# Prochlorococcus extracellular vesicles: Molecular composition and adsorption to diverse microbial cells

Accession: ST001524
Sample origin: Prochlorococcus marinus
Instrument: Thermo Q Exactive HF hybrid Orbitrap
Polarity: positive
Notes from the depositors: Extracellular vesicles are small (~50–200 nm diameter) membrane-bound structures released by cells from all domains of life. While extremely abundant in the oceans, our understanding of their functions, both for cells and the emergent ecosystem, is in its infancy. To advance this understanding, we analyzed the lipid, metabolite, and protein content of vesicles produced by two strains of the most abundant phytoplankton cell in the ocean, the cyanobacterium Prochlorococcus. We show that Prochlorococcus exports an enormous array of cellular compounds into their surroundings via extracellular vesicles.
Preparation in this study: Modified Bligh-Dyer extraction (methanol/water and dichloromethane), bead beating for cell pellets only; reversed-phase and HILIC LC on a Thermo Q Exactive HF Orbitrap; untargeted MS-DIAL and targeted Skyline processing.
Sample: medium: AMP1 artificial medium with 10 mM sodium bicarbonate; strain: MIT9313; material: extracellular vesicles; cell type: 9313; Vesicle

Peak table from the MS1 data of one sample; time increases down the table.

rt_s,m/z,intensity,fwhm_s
979,776.726,1.1e5,76
979,364.954,4.5e4,30
979,88.087,4.2e4,7
981,754.754,1.1e5,88
981,768.733,8.4e4,62
982,499.863,3.0e5,170
982,558.811,1.1e5,109
982,121.076,8.9e4,101
982,775.728,7.8e4,95
982,166.082,3.9e4,11
983,207.017,4.1e4,8
984,613.804,6.7e4,51
985,894.681,5.1e4,62
986,556.812,3.2e5,158
986,436.907,2.0e5,183
986,458.850,1.6e5,146
986,695.804,1.0e5,148
986,676.765,1.0e5,116
986,186.961,5.2e4,11
986,305.988,4.1e4,10
986,777.725,3.9e4,13
987,774.730,1.6e5,109
987,798.705,4.2e4,19
987,103.131,4.1e4,20
989,119.082,5.3e5,37
989,341.964,9.5e4,179
989,572.789,6.7e4,83
989,711.781,6.2e4,53
989,678.759,4.8e4,46
989,280.984,4.5e4,17
990,599.825,9.9e4,83
990,790.706,6.0e4,62
990,696.804,5.0e4,81
990,598.828,9.3e4,59
990,501.860,8.9e4,117
991,127.098,5.2e5,53
991,160.133,4.8e4,374
991,190.957,3.9e4,31
991,140.107,3.9e4,12
992,245.186,4.5e4,66
992,245.201,4.3e4,33
992,113.046,4.2e4,52
992,122.097,3.9e4,67
994,578.794,5.6e4,68
995,216.085,5.6e4,42
995,158.027,4.8e4,7
995,169.072,4.4e4,20
996,587.453,5.2e4,82
996,353.936,4.8e4,36
996,339.345,4.2e4,24
996,305.988,4.2e4,12
996,677.760,4.1e4,23
997,391.094,5.9e4,48
997,163.075,5.3e4,99
997,157.097,5.2e4,77
997,241.155,4.9e4,24
997,359.139,4.9e4,26
998,142.123,4.1e4,31
998,225.196,4.1e4,17
999,127.062,2.3e5,746
999,147.088,1.2e5,39
1000,142.086,4.2e4,13
1000,251.991,4.1e4,21
1001,717.774,7.3e4,67
1001,313.143,4.4e4,52
1001,208.133,4.2e4,32
1001,278.972,4.2e4,5
1002,105.074,4.2e4,30
1003,597.827,2.2e5,99
1003,195.088,5.5e4,107
1003,223.977,4.9e4,54
1003,180.113,4.6e4,29
1004,84.045,4.5e4,32
1005,796.710,7.5e4,75
1005,142.119,6.3e4,39
1005,103.131,4.5e4,35
1005,241.155,4.5e4,63
1005,236.128,4.1e4,8
1005,163.123,4.9e4,121
1006,385.955,1.3e5,199
1006,542.875,7.7e4,55
1006,401.898,6.8e4,85
1006,718.774,4.2e4,9
1008,541.877,7.9e4,31
1008,110.009,4.3e4,197
1009,619.808,8.5e4,37
1009,562.858,6.8e4,49
1009,506.898,4.9e4,28
1009,133.076,4.8e4,172
1009,621.806,4.2e4,23
1010,162.103,4.7e4,172
1010,156.113,4.3e4,23
1010,277.976,4.0e4,16
1012,556.853,8.1e4,43
1012,624.845,4.8e4,30
1012,155.129,3.9e4,6
1013,340.963,2.8e5,227
1013,165.064,2.0e5,10
1013,540.876,1.5e5,50
1013,107.061,4.1e4,55
